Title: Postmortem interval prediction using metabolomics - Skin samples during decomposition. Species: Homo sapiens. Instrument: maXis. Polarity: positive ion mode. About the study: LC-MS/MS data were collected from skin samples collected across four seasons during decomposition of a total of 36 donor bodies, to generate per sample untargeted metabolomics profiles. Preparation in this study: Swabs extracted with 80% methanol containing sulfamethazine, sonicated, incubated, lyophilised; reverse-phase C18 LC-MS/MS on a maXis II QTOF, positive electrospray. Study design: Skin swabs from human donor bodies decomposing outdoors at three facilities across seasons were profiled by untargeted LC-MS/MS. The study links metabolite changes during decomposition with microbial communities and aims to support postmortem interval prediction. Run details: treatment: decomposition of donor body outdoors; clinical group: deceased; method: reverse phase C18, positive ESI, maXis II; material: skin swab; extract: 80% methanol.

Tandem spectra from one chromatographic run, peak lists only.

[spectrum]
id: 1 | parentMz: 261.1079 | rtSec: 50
# MZ, int (%)
100.069, 4
127.077, 13
155.009, 10
168.052, 10
171.066, 7
173.033, 11
190.110, 13
209.041, 11
214.082, 12
215.008, 10
215.026, 14
221.038, 11
232.037, 6
261.104, 100

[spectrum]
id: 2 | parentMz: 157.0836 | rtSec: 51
# MZ, int (%)
85.028, 3
110.104, 4
111.078, 4
139.068, 5
157.083, 100

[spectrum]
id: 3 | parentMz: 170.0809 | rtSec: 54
# MZ, int (%)
93.072, 4
96.076, 4
124.080, 3
126.031, 4
142.090, 4
143.999, 4
170.079, 100

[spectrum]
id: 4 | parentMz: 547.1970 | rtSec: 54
# MZ, int (%)
233.085, 12
337.032, 5
337.104, 100
338.112, 23
339.060, 4

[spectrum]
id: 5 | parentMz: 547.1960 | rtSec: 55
# MZ, int (%)
163.078, 5
233.073, 10
234.094, 3
337.013, 5
337.105, 100
338.104, 24
339.115, 4

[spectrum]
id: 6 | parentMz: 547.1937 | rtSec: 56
# MZ, int (%)
233.074, 11
337.102, 100
338.106, 23
339.107, 6

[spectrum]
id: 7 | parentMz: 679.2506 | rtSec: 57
# MZ, int (%)
337.104, 53
338.099, 14
365.134, 100
366.139, 24

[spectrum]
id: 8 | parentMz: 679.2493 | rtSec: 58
# MZ, int (%)
337.104, 59
338.112, 15
339.111, 4
365.136, 100
366.138, 24

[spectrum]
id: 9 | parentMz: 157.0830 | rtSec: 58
# MZ, int (%)
97.064, 7
106.984, 6
120.088, 7
157.084, 100

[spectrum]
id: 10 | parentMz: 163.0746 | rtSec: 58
# MZ, int (%)
105.036, 100

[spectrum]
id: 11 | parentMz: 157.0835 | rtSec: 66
# MZ, int (%)
97.067, 11
116.617, 2
144.199, 5
157.087, 100

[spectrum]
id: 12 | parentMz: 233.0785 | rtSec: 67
# MZ, int (%)
91.877, 1
158.110, 1
163.071, 1
173.003, 1
173.081, 2
174.073, 1
196.997, 1
199.097, 1
205.000, 1
210.103, 1
211.767, 1
214.092, 1
221.032, 1
233.078, 100

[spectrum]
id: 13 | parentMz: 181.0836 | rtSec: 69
# MZ, int (%)
86.984, 5
159.933, 21
159.967, 41
163.143, 17
177.983, 9
181.082, 100

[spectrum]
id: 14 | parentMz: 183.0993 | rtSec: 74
# MZ, int (%)
108.957, 20
113.958, 11
125.057, 21
136.086, 18
141.952, 9
155.059, 15
159.971, 100
165.048, 20

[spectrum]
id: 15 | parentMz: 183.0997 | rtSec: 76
# MZ, int (%)
98.969, 9
130.977, 8
131.968, 10
141.952, 13
159.952, 14
159.973, 9
164.998, 9
165.091, 9
167.071, 9
170.055, 6
176.977, 9
177.980, 9
183.099, 100

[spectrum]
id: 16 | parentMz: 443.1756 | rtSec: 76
# MZ, int (%)
105.026, 13
132.105, 12
187.030, 9
233.036, 9
233.074, 100
234.080, 21
260.067, 11
261.110, 26
285.069, 9
337.098, 9
339.106, 11
343.224, 10
357.221, 9
441.226, 12

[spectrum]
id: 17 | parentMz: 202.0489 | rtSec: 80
# MZ, int (%)
137.047, 14
161.022, 14
165.091, 40
167.073, 10
183.093, 19
183.138, 24
184.098, 21
202.045, 100

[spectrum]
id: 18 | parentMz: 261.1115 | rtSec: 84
# MZ, int (%)
203.015, 5
215.049, 4
243.035, 9
245.064, 5
261.108, 100

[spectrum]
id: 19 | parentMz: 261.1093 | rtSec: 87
# MZ, int (%)
160.995, 4
199.133, 5
214.124, 2
243.216, 3
261.107, 100

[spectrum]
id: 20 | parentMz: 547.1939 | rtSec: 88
# MZ, int (%)
149.049, 4
233.078, 21
337.019, 4
337.105, 100
338.070, 7
338.106, 19
339.091, 4
339.119, 4
363.122, 3

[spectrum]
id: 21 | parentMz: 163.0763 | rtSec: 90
# MZ, int (%)
105.034, 42
106.031, 23
163.078, 100

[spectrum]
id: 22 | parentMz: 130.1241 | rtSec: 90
# MZ, int (%)
112.120, 7
113.052, 8
130.125, 100

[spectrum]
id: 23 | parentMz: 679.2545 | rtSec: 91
# MZ, int (%)
337.045, 5
337.105, 49
338.108, 12
364.990, 3
365.137, 100
366.090, 6
366.130, 11
367.143, 4

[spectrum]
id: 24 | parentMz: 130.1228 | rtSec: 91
# MZ, int (%)
95.083, 15
130.124, 100

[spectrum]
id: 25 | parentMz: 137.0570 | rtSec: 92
# MZ, int (%)
119.011, 100

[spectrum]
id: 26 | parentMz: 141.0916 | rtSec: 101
# MZ, int (%)
81.068, 49
85.100, 58
95.075, 61
95.088, 73
97.968, 47
98.974, 100
111.003, 75
113.058, 46
113.962, 53

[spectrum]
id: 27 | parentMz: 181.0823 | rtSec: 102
# MZ, int (%)
119.004, 5
135.113, 5
157.972, 6
181.083, 100

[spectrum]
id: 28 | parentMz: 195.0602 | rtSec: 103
# MZ, int (%)
89.904, 30
173.073, 100

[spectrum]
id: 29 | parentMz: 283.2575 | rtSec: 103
# MZ, int (%)
85.104, 32
105.030, 35
111.082, 45
129.088, 33
135.108, 28
153.129, 30
157.118, 40
163.148, 25
177.161, 29
181.157, 42
185.146, 32
246.233, 27
247.236, 82
265.251, 100

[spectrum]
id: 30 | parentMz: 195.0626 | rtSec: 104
# MZ, int (%)
105.035, 13
195.061, 100

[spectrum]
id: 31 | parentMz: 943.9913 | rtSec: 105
# MZ, int (%)
79.942, 22
218.947, 17
239.129, 9
424.436, 13
468.149, 12
489.513, 10
519.069, 10
525.154, 11
566.133, 20
630.295, 10
657.944, 11
689.198, 11
744.326, 8
943.981, 100

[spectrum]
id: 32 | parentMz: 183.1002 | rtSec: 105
# MZ, int (%)
109.059, 8
113.130, 10
125.025, 8
137.058, 8
138.031, 10
139.112, 6
141.956, 6
159.965, 9
165.056, 7
165.080, 12
166.092, 7
167.107, 20
183.098, 100

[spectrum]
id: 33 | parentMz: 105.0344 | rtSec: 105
# MZ, int (%)
81.924, 20
105.033, 100

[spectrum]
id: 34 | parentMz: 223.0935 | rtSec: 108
# MZ, int (%)
123.079, 15
164.048, 6
187.070, 12
190.952, 20
206.041, 9
206.082, 7
223.092, 100

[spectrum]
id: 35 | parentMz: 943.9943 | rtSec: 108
# MZ, int (%)
233.080, 10
365.124, 8
380.789, 10
397.023, 9
419.080, 9
473.878, 11
534.022, 12
559.959, 13
568.973, 12
713.180, 12
721.187, 9
789.986, 9
790.207, 9
943.994, 100

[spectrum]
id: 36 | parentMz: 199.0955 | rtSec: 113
# MZ, int (%)
105.033, 12
111.078, 14
132.000, 13
142.092, 13
177.009, 14
181.129, 9
181.152, 13
182.082, 14
183.105, 37
197.015, 15
199.092, 100

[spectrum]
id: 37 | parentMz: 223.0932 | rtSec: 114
# MZ, int (%)
95.088, 1
139.050, 4
149.137, 3
163.070, 3
177.078, 3
205.089, 3
211.045, 2
221.082, 1
223.093, 100

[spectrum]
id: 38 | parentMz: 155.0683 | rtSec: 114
# MZ, int (%)
82.040, 86
95.086, 58
101.017, 31
105.024, 65
109.105, 75
111.083, 66
137.061, 66
138.100, 100
148.981, 75
153.088, 17

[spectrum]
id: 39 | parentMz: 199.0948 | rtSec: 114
# MZ, int (%)
105.035, 66
112.120, 46
133.027, 72
153.086, 74
155.108, 45
166.067, 66
170.943, 99
176.974, 71
180.864, 66
181.086, 100
182.084, 37
183.091, 63
196.987, 87
197.015, 89

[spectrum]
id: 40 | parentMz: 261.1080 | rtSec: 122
# MZ, int (%)
139.065, 5
169.145, 5
173.090, 5
176.992, 4
196.122, 11
197.119, 5
199.070, 5
205.049, 5
215.052, 7
224.173, 5
243.118, 5
243.145, 5
259.144, 6
261.106, 100

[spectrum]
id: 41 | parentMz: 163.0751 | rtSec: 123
# MZ, int (%)
105.037, 88
123.867, 15
163.071, 100

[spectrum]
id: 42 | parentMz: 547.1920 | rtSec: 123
# MZ, int (%)
202.137, 4
233.077, 19
303.077, 4
337.103, 100
338.107, 14

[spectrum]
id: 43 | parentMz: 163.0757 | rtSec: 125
# MZ, int (%)
105.036, 31
146.063, 12
163.075, 100

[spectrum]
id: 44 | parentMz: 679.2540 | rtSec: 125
# MZ, int (%)
337.106, 70
338.104, 14
365.135, 100
366.141, 32
367.139, 4

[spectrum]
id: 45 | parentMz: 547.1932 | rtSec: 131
# MZ, int (%)
233.078, 13
337.104, 100
338.108, 23
365.130, 4

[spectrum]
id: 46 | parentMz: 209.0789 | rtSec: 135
# MZ, int (%)
99.082, 5
105.026, 4
109.067, 4
149.021, 6
149.065, 14
155.064, 6
169.889, 6
173.215, 4
179.032, 5
190.101, 7
191.135, 8
193.053, 4
194.047, 5
209.076, 100

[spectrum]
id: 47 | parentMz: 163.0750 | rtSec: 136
# MZ, int (%)
95.063, 7
101.055, 3
105.031, 17
106.041, 14
163.073, 100

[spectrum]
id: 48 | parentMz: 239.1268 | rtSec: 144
# MZ, int (%)
105.038, 33
106.035, 12
117.091, 11
143.093, 13
151.063, 16
151.110, 11
163.075, 100
177.088, 14
181.060, 14
181.118, 17
221.065, 13
221.113, 11
233.023, 11
239.123, 62

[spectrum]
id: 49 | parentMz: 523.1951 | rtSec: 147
# MZ, int (%)
166.984, 16
174.965, 17
283.156, 43
303.049, 15
305.101, 15
337.096, 100
338.110, 21
339.106, 15
351.117, 17
365.128, 54
368.156, 21
453.947, 17
498.497, 17
507.494, 23

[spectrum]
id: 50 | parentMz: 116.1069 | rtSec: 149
# MZ, int (%)
115.966, 8
116.109, 100

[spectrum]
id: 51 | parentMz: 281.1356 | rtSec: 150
# MZ, int (%)
112.085, 6
129.129, 8
203.076, 6
204.063, 7
205.044, 8
205.076, 5
237.225, 5
247.104, 8
247.202, 6
263.119, 9
265.146, 24
279.089, 8
279.229, 6
281.135, 100

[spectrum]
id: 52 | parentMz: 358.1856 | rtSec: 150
# MZ, int (%)
105.032, 18
163.033, 18
163.077, 98
172.031, 16
172.061, 100
193.089, 10
213.056, 8
221.102, 8
225.088, 10
245.064, 10
271.201, 15
287.069, 8
312.169, 19
339.169, 12

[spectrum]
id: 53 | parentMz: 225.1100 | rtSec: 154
# MZ, int (%)
95.046, 6
99.020, 8
99.050, 7
123.074, 7
165.988, 7
167.108, 6
181.069, 8
187.031, 6
189.118, 6
207.092, 8
207.139, 9
209.119, 7
215.069, 9
225.110, 100

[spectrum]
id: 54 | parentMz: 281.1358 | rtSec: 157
# MZ, int (%)
95.083, 7
111.081, 8
159.024, 8
161.099, 8
167.184, 10
175.096, 11
177.170, 11
246.231, 9
247.241, 17
249.067, 9
263.128, 10
265.150, 22
265.252, 10
281.137, 100

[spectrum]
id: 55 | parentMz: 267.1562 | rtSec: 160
# MZ, int (%)
99.045, 1
187.073, 1
207.095, 2
213.109, 1
221.118, 1
231.139, 1
249.048, 1
249.073, 1
249.113, 11
249.149, 2
250.117, 2
250.148, 1
265.146, 1
267.155, 100

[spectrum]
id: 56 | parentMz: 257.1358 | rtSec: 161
# MZ, int (%)
105.025, 8
125.009, 8
151.021, 12
160.997, 7
169.050, 11
173.133, 9
175.084, 8
193.068, 8
197.131, 10
221.078, 8
238.156, 9
239.123, 11
251.063, 14
257.136, 100

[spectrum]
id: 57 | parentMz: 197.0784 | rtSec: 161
# MZ, int (%)
89.067, 15
95.049, 15
105.030, 26
105.050, 15
105.071, 12
111.067, 14
133.103, 13
152.013, 9
169.159, 12
179.071, 20
179.104, 39
181.085, 26
181.120, 8
197.075, 100

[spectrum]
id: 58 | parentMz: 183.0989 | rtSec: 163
# MZ, int (%)
96.088, 6
108.083, 5
109.060, 8
137.101, 7
141.962, 5
143.040, 5
147.084, 11
155.071, 7
157.007, 6
159.954, 6
165.091, 7
167.003, 5
172.061, 7
183.097, 100

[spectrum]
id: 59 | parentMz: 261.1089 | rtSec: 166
# MZ, int (%)
96.085, 3
109.100, 3
121.103, 5
156.150, 3
196.103, 3
200.133, 3
207.105, 3
215.029, 3
225.121, 5
226.067, 3
242.178, 6
243.116, 3
245.139, 11
261.111, 100

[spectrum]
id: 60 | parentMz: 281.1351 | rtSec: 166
# MZ, int (%)
99.047, 4
116.953, 4
123.039, 6
167.103, 4
179.172, 5
193.098, 4
215.021, 4
216.995, 3
243.034, 3
244.038, 4
263.118, 6
263.228, 5
265.247, 5
281.134, 100

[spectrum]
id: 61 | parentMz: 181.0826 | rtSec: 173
# MZ, int (%)
91.029, 6
93.031, 10
123.048, 11
133.068, 8
153.048, 10
155.095, 10
157.044, 12
163.055, 9
163.105, 6
181.083, 100

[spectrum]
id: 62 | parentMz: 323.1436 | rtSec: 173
# MZ, int (%)
121.048, 14
121.066, 24
130.037, 10
165.082, 10
167.069, 10
173.047, 10
181.051, 19
206.090, 10
217.082, 9
221.091, 10
223.074, 9
265.252, 9
305.149, 11
323.146, 100

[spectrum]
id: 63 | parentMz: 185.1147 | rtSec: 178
# MZ, int (%)
89.026, 4
89.942, 4
118.131, 2
131.042, 4
139.117, 3
140.070, 2
140.095, 4
157.121, 3
167.073, 2
167.126, 4
169.159, 3
171.024, 2
181.948, 2
185.115, 100

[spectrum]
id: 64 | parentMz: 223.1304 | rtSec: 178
# MZ, int (%)
93.074, 3
123.083, 4
135.085, 3
137.063, 4
139.115, 3
154.094, 3
167.066, 3
177.093, 3
197.103, 5
199.055, 3
204.087, 3
207.096, 3
208.003, 3
223.130, 100

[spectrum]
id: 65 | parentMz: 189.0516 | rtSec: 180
# MZ, int (%)
99.087, 3
125.101, 9
128.145, 12
149.014, 16
174.906, 4
189.050, 100

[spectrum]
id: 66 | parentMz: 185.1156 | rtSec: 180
# MZ, int (%)
93.067, 4
107.091, 1
123.082, 4
130.119, 3
138.098, 5
139.077, 4
139.113, 5
149.882, 1
151.083, 3
166.105, 4
167.020, 3
167.066, 6
167.115, 3
185.114, 100

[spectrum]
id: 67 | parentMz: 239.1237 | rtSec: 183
# MZ, int (%)
97.031, 8
97.102, 11
105.037, 15
154.088, 10
161.135, 10
163.045, 10
163.073, 100
167.027, 9
187.082, 9
203.110, 9
211.132, 9
215.024, 10
223.084, 8
239.124, 32

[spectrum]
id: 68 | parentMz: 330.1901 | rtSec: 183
# MZ, int (%)
88.040, 6
141.091, 5
149.059, 65
158.123, 6
192.087, 5
193.038, 6
203.071, 6
225.112, 7
255.147, 6
294.183, 5
294.215, 6
313.274, 5
328.222, 7
330.191, 100

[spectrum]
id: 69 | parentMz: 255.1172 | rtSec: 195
# MZ, int (%)
105.036, 34
107.087, 26
151.052, 19
163.080, 20
173.096, 33
208.161, 20
212.100, 37
221.117, 18
229.016, 20
237.123, 17
237.146, 49
238.146, 17
238.978, 25
255.114, 100

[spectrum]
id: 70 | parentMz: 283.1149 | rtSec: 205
# MZ, int (%)
97.100, 5
125.089, 5
139.081, 5
183.110, 7
207.097, 12
209.075, 7
237.064, 6
247.139, 8
247.242, 5
265.153, 5
265.252, 7
281.138, 9
281.175, 7
283.114, 100

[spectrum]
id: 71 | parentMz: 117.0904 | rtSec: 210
# MZ, int (%)
89.062, 10
117.090, 100

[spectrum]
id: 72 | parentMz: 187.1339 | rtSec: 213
# MZ, int (%)
97.107, 39
109.102, 24
111.080, 25
123.072, 74
123.119, 100
144.141, 18
151.072, 31
151.090, 33
152.118, 24
155.981, 23
163.116, 32
169.105, 37
180.982, 37
181.955, 60

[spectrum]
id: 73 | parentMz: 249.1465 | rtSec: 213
# MZ, int (%)
111.080, 3
125.095, 4
133.050, 5
149.096, 4
167.107, 3
186.131, 3
189.048, 3
191.067, 4
194.155, 4
205.130, 4
230.144, 6
231.140, 4
232.125, 4
249.145, 100

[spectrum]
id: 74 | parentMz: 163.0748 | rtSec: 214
# MZ, int (%)
105.034, 38
106.039, 9
163.073, 100

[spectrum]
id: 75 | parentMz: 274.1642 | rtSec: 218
# MZ, int (%)
129.059, 18
149.108, 17
151.101, 30
157.078, 18
171.112, 21
174.146, 16
187.146, 28
191.112, 16
215.145, 16
217.064, 17
225.099, 19
255.136, 15
256.177, 19
274.167, 100

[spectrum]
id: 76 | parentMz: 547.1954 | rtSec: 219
# MZ, int (%)
233.077, 18
337.104, 100
338.111, 23

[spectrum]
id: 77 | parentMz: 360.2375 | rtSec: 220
# MZ, int (%)
100.039, 25
154.120, 9
163.076, 100
164.080, 15
172.132, 39
174.154, 17
196.136, 14
202.148, 8
238.150, 9
246.173, 18
285.108, 9
327.203, 8
340.247, 16
343.222, 10

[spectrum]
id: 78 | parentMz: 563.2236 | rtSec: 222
# MZ, int (%)
174.118, 3
221.113, 4
249.111, 24
251.124, 5
335.171, 4
337.102, 100
338.109, 19
351.210, 3
365.140, 13

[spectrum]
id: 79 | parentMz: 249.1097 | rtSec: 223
# MZ, int (%)
107.052, 8
109.102, 8
155.108, 8
179.003, 8
183.068, 8
185.055, 8
191.098, 9
213.150, 39
229.036, 7
231.085, 10
231.162, 7
245.052, 7
247.094, 14
249.113, 100

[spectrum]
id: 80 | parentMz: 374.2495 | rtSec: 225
# MZ, int (%)
113.056, 100
170.102, 37
184.126, 65
196.132, 53
210.149, 67
214.134, 81
225.137, 44
238.144, 60
267.207, 40
312.163, 51
338.235, 42
339.162, 40
356.233, 89
372.233, 41

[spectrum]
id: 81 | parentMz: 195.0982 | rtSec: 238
# MZ, int (%)
105.069, 14
121.107, 24
133.061, 9
133.099, 5
149.138, 16
159.123, 17
177.123, 10
177.131, 16
178.076, 6
195.096, 100

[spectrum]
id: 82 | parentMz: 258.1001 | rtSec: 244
# MZ, int (%)
137.096, 34
163.072, 78
164.078, 86
165.082, 27
181.126, 65
189.089, 28
189.115, 33
197.010, 36
215.020, 53
223.158, 28
239.161, 40
239.177, 38
240.133, 53
258.101, 100

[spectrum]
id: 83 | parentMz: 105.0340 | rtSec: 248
# MZ, int (%)
105.031, 100
105.064, 11

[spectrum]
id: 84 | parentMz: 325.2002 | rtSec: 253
# MZ, int (%)
123.083, 44
153.114, 49
154.126, 65
167.116, 55
169.119, 40
175.137, 44
193.089, 38
237.108, 39
277.092, 64
289.177, 100
291.200, 95
307.186, 92
309.206, 69
323.159, 52

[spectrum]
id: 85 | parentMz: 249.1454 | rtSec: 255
# MZ, int (%)
96.086, 13
119.083, 12
122.101, 10
129.057, 11
137.052, 15
161.097, 11
185.080, 9
208.019, 14
208.130, 11
209.108, 10
229.070, 9
243.087, 12
247.056, 10
249.143, 100

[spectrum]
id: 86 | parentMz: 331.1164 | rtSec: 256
# MZ, int (%)
142.100, 4
149.060, 68
150.064, 5
173.112, 6
178.091, 5
189.113, 4
249.038, 4
293.218, 8
294.217, 6
295.218, 4
311.219, 6
329.205, 6
329.248, 4
331.112, 100

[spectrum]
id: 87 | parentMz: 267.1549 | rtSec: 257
# MZ, int (%)
91.062, 7
95.089, 8
109.037, 9
137.138, 7
145.093, 7
163.072, 9
165.134, 8
191.066, 11
209.124, 7
249.163, 8
251.131, 11
251.150, 9
251.209, 9
267.157, 100

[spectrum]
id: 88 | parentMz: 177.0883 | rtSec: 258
# MZ, int (%)
141.087, 100

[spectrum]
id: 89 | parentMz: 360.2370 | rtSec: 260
# MZ, int (%)
105.033, 13
107.071, 7
109.106, 8
119.080, 7
128.110, 9
133.100, 12
137.101, 7
163.075, 100
164.081, 9
173.109, 8
203.063, 10
323.182, 7
358.271, 10
360.238, 32

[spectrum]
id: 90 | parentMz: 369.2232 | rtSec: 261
# MZ, int (%)
195.074, 2
195.101, 6
207.096, 2
209.112, 10
210.111, 2
223.130, 2
235.125, 2
251.125, 3
281.134, 11
293.202, 2
309.168, 4
367.135, 3
367.211, 12
369.225, 100

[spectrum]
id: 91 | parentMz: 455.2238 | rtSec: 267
# MZ, int (%)
101.066, 30
172.122, 36
227.119, 31
233.078, 40
239.124, 39
245.144, 45
251.206, 39
261.107, 83
262.108, 30
277.215, 31
341.140, 31
453.216, 73
453.330, 31
455.224, 100
